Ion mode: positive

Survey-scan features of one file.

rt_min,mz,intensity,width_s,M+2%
0.10,145.933,2.2e1,4,-
0.14,143.961,2.3e1,7,-
0.25,118.942,1.8e1,4,-
0.26,145.931,2.4e1,8,-
0.28,143.954,2.2e1,3,-
0.45,145.929,2.7e1,15,-
0.49,143.960,1.9e1,6,-
0.58,145.934,3.0e1,11,-
0.63,117.932,1.9e1,6,-
0.70,755.837,6.7e1,3,-
0.70,646.841,4.7e1,4,-
0.70,272.947,3.3e1,5,-
0.70,297.944,3.1e1,4,-
0.71,613.875,7.7e1,3,-
0.71,386.916,7.5e1,3,-
0.71,112.970,7.5e1,4,-
0.71,255.940,6.8e1,5,-
0.71,441.873,5.6e1,5,-
0.71,726.852,5.4e1,3,60
0.71,301.896,4.8e1,3,-
0.71,869.819,4.6e1,4,-
0.71,442.871,4.6e1,3,-
0.71,701.790,4.4e1,4,-
0.71,110.316,4.2e1,3,-
0.71,529.867,4.0e1,3,-
0.71,872.809,3.4e1,3,-
0.71,679.827,3.2e1,4,-
0.71,758.825,3.1e1,3,-
0.71,698.862,3.1e1,3,-
0.71,683.820,3.1e1,3,-
0.71,115.989,3.1e1,4,-
0.71,884.814,2.2e1,3,-
0.71,711.775,2.2e1,2,-
0.71,110.262,2.2e1,3,-
0.72,496.909,7.3e1,4,-
0.72,645.848,6.3e1,4,-
0.72,100.025,6.0e1,4,-
0.72,700.799,5.5e1,3,-
0.72,451.902,5.2e1,3,-
0.72,557.850,4.5e1,2,-
0.72,298.939,4.3e1,4,-
0.72,133.000,3.8e1,5,-
0.72,149.955,2.8e1,4,-
0.72,152.038,2.8e1,4,-
0.72,568.836,2.6e1,4,-
0.72,783.820,2.4e1,3,-
0.72,470.909,2.0e1,3,-
0.73,450.895,7.4e1,4,-
0.73,584.887,5.7e1,2,-
0.73,263.935,5.6e1,4,-
0.73,105.004,4.5e1,4,-
0.73,585.884,4.4e1,2,-
0.73,453.891,4.3e1,2,-
0.73,123.041,4.3e1,5,-
0.73,757.837,3.9e1,3,-
0.73,224.901,3.7e1,4,-
0.73,725.860,3.4e1,4,-
0.74,369.876,2.2e1,3,-
0.84,304.149,6.7e1,3,-
0.84,336.947,4.1e1,3,-
0.85,528.758,3.0e1,2,-
0.85,646.721,2.1e1,2,-
0.86,203.051,5.5e1,4,-
0.89,159.050,5.6e1,3,-
0.89,261.040,2.7e1,4,-
0.90,513.116,4.3e1,3,-
0.92,652.222,6.9e1,2,-
0.92,1189.435,6.5e1,4,-
0.92,255.107,4.9e1,4,-
0.93,677.175,8.2e1,2,-
0.93,666.170,8.1e1,3,-
0.93,527.149,8.0e1,2,-
0.93,217.129,7.6e1,2,-
0.93,219.096,7.6e1,2,-
0.93,112.050,6.9e1,2,-
0.93,885.240,6.9e1,3,-
0.93,514.126,6.7e1,5,-
0.93,448.162,5.8e1,3,-
0.93,696.212,5.4e1,2,-
0.93,432.165,5.1e1,4,-
0.93,576.095,5.1e1,4,-
0.93,115.039,4.3e1,3,-
0.93,428.032,3.9e1,5,-
0.93,1733.515,3.8e1,3,-
0.93,1389.392,3.6e1,3,-
0.93,120.066,3.6e1,3,-
0.93,330.063,3.3e1,3,-
0.93,351.068,3.1e1,4,-
0.94,690.182,8.4e1,3,-
0.94,163.061,8.2e1,4,-
0.94,152.056,6.6e1,3,-
0.94,1067.303,6.5e1,3,-
0.94,322.081,6.4e1,3,-
0.94,525.655,3.6e1,3,-
0.94,541.130,3.6e1,3,-
0.94,133.055,3.2e1,4,-
0.95,739.151,6.0e1,4,-
0.95,673.166,5.6e1,2,-
0.95,837.124,5.6e1,4,-
0.95,381.545,4.9e1,4,-
0.95,728.145,4.6e1,4,-
0.95,631.137,3.4e1,3,-
0.96,455.005,4.5e1,8,-
0.96,799.121,4.4e1,4,-
0.97,585.102,4.4e1,4,-
0.97,897.060,4.0e1,3,-
0.97,210.940,2.5e1,3,-
0.98,261.044,5.3e1,4,-
0.98,279.038,4.1e1,8,-
0.98,1337.160,3.2e1,3,-
0.98,169.011,2.9e1,3,-
0.99,623.051,7.2e1,3,-
0.99,280.943,6.4e1,4,-
1.01,463.063,4.5e1,7,-
1.01,652.927,4.4e1,5,-
1.01,518.005,3.9e1,7,-
1.01,553.046,2.0e1,4,-
1.02,501.030,5.3e1,7,-
1.02,723.176,4.4e1,4,-
1.03,490.175,5.3e1,6,-
1.03,837.122,3.5e1,4,-
1.04,396.031,3.6e1,11,-
1.04,1201.237,2.7e1,3,-
1.05,495.015,4.4e1,12,-
1.05,275.992,3.6e1,12,-
1.05,738.145,3.1e1,4,-
1.05,348.066,3.0e1,6,-
1.05,325.109,2.6e1,5,-
1.06,455.104,3.8e1,3,-
1.06,836.118,2.9e1,7,-
1.07,335.062,1.8e1,6,-
1.11,265.018,3.7e1,6,-
1.12,157.013,3.6e1,11,-
1.14,147.076,2.1e1,5,-
1.14,543.125,2.1e1,6,-
1.16,264.019,2.2e1,4,-
1.17,130.047,4.3e1,6,-
1.18,230.992,3.6e1,6,-
1.19,115.040,2.1e1,12,-
1.22,543.138,6.1e1,6,-
1.22,113.964,1.9e1,9,-
1.23,363.000,4.7e1,5,-
1.23,129.019,3.5e1,7,-
1.23,147.079,2.1e1,5,-
1.23,325.041,5.4e1,6,-
1.23,215.019,2.9e1,5,-
1.24,276.118,7.0e1,3,-
1.24,138.055,2.0e1,6,-
1.25,189.043,2.6e1,2,-
1.26,261.040,3.1e1,4,-
1.27,382.083,7.1e1,5,-
1.27,139.002,2.9e1,7,-
1.28,275.993,3.2e1,6,-
1.29,247.044,5.3e1,10,-
1.30,127.036,2.7e1,5,-
1.32,152.057,5.8e1,4,-
1.33,115.039,2.6e1,8,-
1.33,279.026,2.4e1,4,-
1.34,217.128,8.0e1,2,-
1.34,146.092,7.6e1,2,-
1.34,136.061,7.5e1,3,-
1.34,261.056,6.9e1,11,-
1.34,112.049,3.4e1,3,-
1.34,189.039,2.8e1,13,-
1.34,124.038,3.1e1,3,-
1.35,215.016,2.5e1,4,-
1.35,451.042,2.4e1,3,-
1.36,148.063,3.7e1,6,-
1.36,139.003,3.7e1,5,-
1.37,129.017,3.8e1,8,-
1.43,104.052,4.2e1,6,-
1.43,246.981,2.5e1,5,-
1.43,433.966,2.3e1,3,62
1.48,308.095,3.3e1,5,-
1.49,449.968,5.2e1,3,-
1.49,261.053,4.7e1,5,-
1.49,148.062,3.2e1,7,-
1.50,113.024,5.6e1,4,-
1.50,141.016,4.3e1,4,-
1.50,405.977,3.5e1,4,-
1.50,143.034,3.4e1,5,-
1.50,125.022,3.4e1,4,-
1.50,451.989,3.0e1,6,-
1.50,452.991,3.0e1,5,-
1.51,589.059,2.4e1,5,-
1.52,111.008,6.5e1,4,-
1.52,440.974,4.9e1,4,-
1.52,175.026,3.5e1,4,-
1.52,147.028,3.1e1,4,-
1.52,335.948,2.6e1,5,-
1.52,409.016,2.5e1,3,-
1.52,287.972,2.2e1,4,-
1.53,230.991,6.8e1,5,-
1.53,157.012,5.5e1,6,-
1.55,201.956,2.9e1,6,-
1.56,673.180,4.2e1,5,-
1.56,229.154,6.7e1,5,-
1.56,128.950,1.8e1,4,-
1.58,365.098,3.6e1,8,-
1.58,166.073,3.2e1,6,-
1.59,113.965,2.4e1,8,-
1.62,153.038,2.6e1,6,-
1.63,365.102,2.9e1,3,-
1.63,229.158,2.4e1,4,-
1.66,182.082,3.4e1,3,-
1.67,165.054,3.5e1,5,-
1.68,158.962,3.8e1,9,-
1.70,365.100,3.2e1,7,-
1.71,141.959,3.6e1,25,-
1.71,170.082,3.2e1,9,-
1.73,128.953,2.6e1,13,-
1.75,158.960,3.7e1,6,-
1.75,322.085,2.8e1,9,-
1.76,292.131,1.9e1,14,-
1.78,143.960,2.0e1,8,-
1.81,290.567,2.3e1,4,-
1.82,645.167,7.0e1,2,-
1.82,538.121,5.0e1,3,-
1.82,313.570,3.0e1,4,-
1.82,364.057,2.2e1,2,-
1.83,697.080,3.1e1,3,-
1.83,130.966,2.7e1,20,-
1.83,278.564,2.4e1,2,-
1.83,190.072,2.3e1,4,-
1.84,816.269,3.4e1,3,-
1.85,113.033,6.6e1,4,-
1.88,524.193,4.5e1,5,-
1.88,409.090,2.9e1,5,-
1.89,269.156,7.5e1,3,-
1.89,298.562,5.3e1,6,-
1.89,830.291,2.1e1,4,-
1.89,594.163,2.0e1,5,-
1.89,213.980,1.9e1,4,-
1.89,119.048,7.3e1,5,-
1.89,298.565,6.0e1,3,-
1.89,289.970,3.4e1,3,-
1.89,148.051,2.5e1,5,-
1.89,958.209,2.5e1,3,-
1.90,152.057,6.8e1,3,-
1.90,219.135,5.7e1,5,-
1.90,486.117,2.4e1,4,-
1.91,241.152,8.0e1,8,-
1.91,189.954,2.0e1,4,-
1.91,316.082,1.9e1,4,-
1.92,233.147,3.7e1,4,-
1.93,189.121,3.2e1,4,-
1.93,247.125,3.2e1,8,-
1.94,142.049,3.9e1,4,-
1.94,169.010,2.8e1,4,-
1.96,133.107,8.2e1,5,-
1.96,462.252,3.8e1,3,-
1.97,636.089,2.1e1,4,-
1.98,260.160,5.8e1,7,-
1.99,141.963,2.2e1,6,-
2.00,241.156,7.4e1,5,-
2.00,121.063,4.5e1,4,-
2.00,219.132,4.4e1,4,-
2.00,130.969,2.4e1,5,-
2.01,158.962,3.7e1,14,-
2.01,128.952,2.9e1,8,-
2.02,141.957,3.1e1,3,-
2.03,780.313,7.2e1,2,-
2.05,116.069,5.3e1,3,-
2.05,447.204,5.4e1,4,-
2.05,258.144,3.7e1,7,-
2.08,186.077,2.4e1,3,-
2.10,261.145,4.4e1,4,-
2.11,260.161,2.3e1,4,-
2.11,171.110,1.9e1,3,-
2.11,241.154,4.7e1,7,-
2.11,141.959,4.0e1,11,-
2.11,246.139,2.5e1,3,-
2.11,184.060,2.4e1,3,-
2.13,130.968,4.1e1,31,-
2.13,316.148,3.4e1,4,-
2.16,422.108,2.8e1,3,-
2.19,478.106,3.7e1,5,-
2.19,128.950,3.3e1,10,-
2.19,574.132,2.7e1,6,-
2.20,221.093,2.6e1,3,-
2.24,150.055,2.2e1,3,-
2.25,269.110,4.1e1,3,-
2.27,275.111,5.8e1,3,-
2.27,203.138,8.2e1,3,-
2.27,323.067,3.2e1,3,-
2.28,160.075,4.5e1,4,-
2.29,239.102,2.8e1,5,-
2.31,538.118,6.3e1,3,-
2.31,383.141,2.3e1,4,-
2.32,206.051,2.1e1,4,-
2.33,286.138,8.0e1,4,-
2.33,308.120,2.8e1,4,-
2.34,283.128,7.8e1,3,-
2.34,331.196,1.9e1,3,-
2.36,314.179,1.9e1,4,-
2.37,297.106,2.6e1,3,-
2.38,141.960,3.4e1,11,-
2.38,186.957,2.1e1,3,-
2.38,215.138,3.4e1,11,-
2.38,179.048,3.4e1,4,-
2.40,128.953,4.6e1,25,-
2.44,187.060,2.0e1,3,-
2.45,169.049,2.7e1,4,-
2.45,120.080,1.9e1,3,-
2.47,368.140,1.9e1,3,-
2.49,417.229,1.9e1,4,-
2.50,452.178,1.9e1,5,-
2.51,116.071,2.6e1,3,-
2.55,120.782,7.8e1,2,-
2.55,534.219,5.7e1,4,-
2.55,166.908,5.7e1,2,-
2.56,149.058,8.0e1,4,-
2.56,107.048,3.8e1,5,-
2.56,168.086,3.2e1,4,-
2.57,389.216,1.9e1,3,-
2.60,379.157,3.7e1,5,-
2.61,368.093,8.1e1,3,-
2.61,434.156,5.9e1,5,-
2.61,130.966,3.9e1,7,-
2.63,128.955,2.9e1,7,-
2.63,359.232,1.8e1,3,-
2.64,317.179,4.2e1,3,-
2.64,186.962,2.0e1,8,-
2.65,155.034,3.6e1,4,-
2.66,111.022,2.2e1,9,-
2.66,195.123,2.5e1,2,-
2.66,355.098,2.1e1,5,-
2.66,132.101,2.1e1,4,-
2.67,433.193,2.7e1,4,-
2.71,441.149,4.3e1,4,-
2.71,422.159,3.0e1,6,-
2.71,422.152,4.7e1,8,-
2.71,309.095,2.0e1,3,-
2.73,173.129,4.5e1,3,-
2.73,201.124,3.7e1,3,-
2.74,290.174,3.0e1,5,-
2.75,360.210,1.9e1,4,-
2.77,158.082,4.3e1,6,-
2.77,243.133,3.1e1,4,-
2.78,516.226,5.7e1,5,-
2.78,159.029,2.8e1,7,-
2.78,143.118,2.4e1,4,-
2.78,720.181,1.9e1,3,-
2.79,330.997,3.1e1,5,-
2.79,242.151,3.0e1,5,-
2.80,130.968,3.6e1,14,-
2.86,599.185,2.8e1,4,-
2.86,231.967,2.1e1,5,-
2.88,189.122,5.0e1,4,-
2.88,816.406,2.9e1,4,-
2.90,235.143,7.9e1,4,-
2.90,231.171,6.9e1,3,-
2.93,342.215,5.3e1,3,-
2.93,328.197,2.3e1,3,-
2.94,130.968,4.1e1,10,-
2.96,318.165,2.3e1,3,-
2.97,332.212,3.1e1,4,-
2.98,345.146,1.9e1,3,-
2.99,141.961,4.2e1,8,-
3.02,261.132,3.0e1,3,-
3.03,130.965,4.6e1,4,-
3.03,111.018,2.6e1,11,-
3.04,299.097,3.0e1,3,-
3.06,302.201,3.4e1,3,-
3.06,186.958,2.3e1,25,-
3.10,141.958,3.5e1,8,-
3.11,158.962,7.3e1,64,-
3.19,223.106,4.3e1,3,-
3.19,141.959,3.5e1,13,-
3.19,186.958,2.0e1,7,-
3.20,146.059,8.2e1,3,-
3.20,261.145,4.4e1,4,-
3.20,192.062,3.1e1,4,-
3.21,128.952,3.7e1,39,-
3.22,353.083,3.5e1,3,-
3.23,309.166,2.4e1,3,-
3.23,113.060,1.9e1,3,-
3.24,166.084,3.9e1,4,-
3.28,743.193,4.1e1,5,-
3.28,265.139,2.2e1,4,-
3.29,281.114,2.1e1,4,-
3.32,277.116,5.0e1,4,-
3.33,130.967,4.7e1,47,-
3.35,573.250,7.0e1,2,-
3.35,727.199,2.9e1,3,-
3.35,442.122,2.3e1,2,-
3.36,730.159,6.3e1,2,-
3.37,459.191,2.7e1,4,-
3.37,259.114,2.6e1,7,-
3.37,916.215,3.3e1,2,-
3.37,145.089,1.9e1,5,-
3.38,524.733,3.4e1,2,-
3.39,114.089,2.6e1,2,-
3.39,743.207,2.2e1,3,-
3.40,551.914,4.7e1,3,-
3.42,259.108,2.5e1,5,-
3.43,449.161,8.1e1,4,-
3.44,128.950,3.5e1,12,-
3.45,303.143,6.3e1,3,-
3.46,599.171,1.9e1,4,-
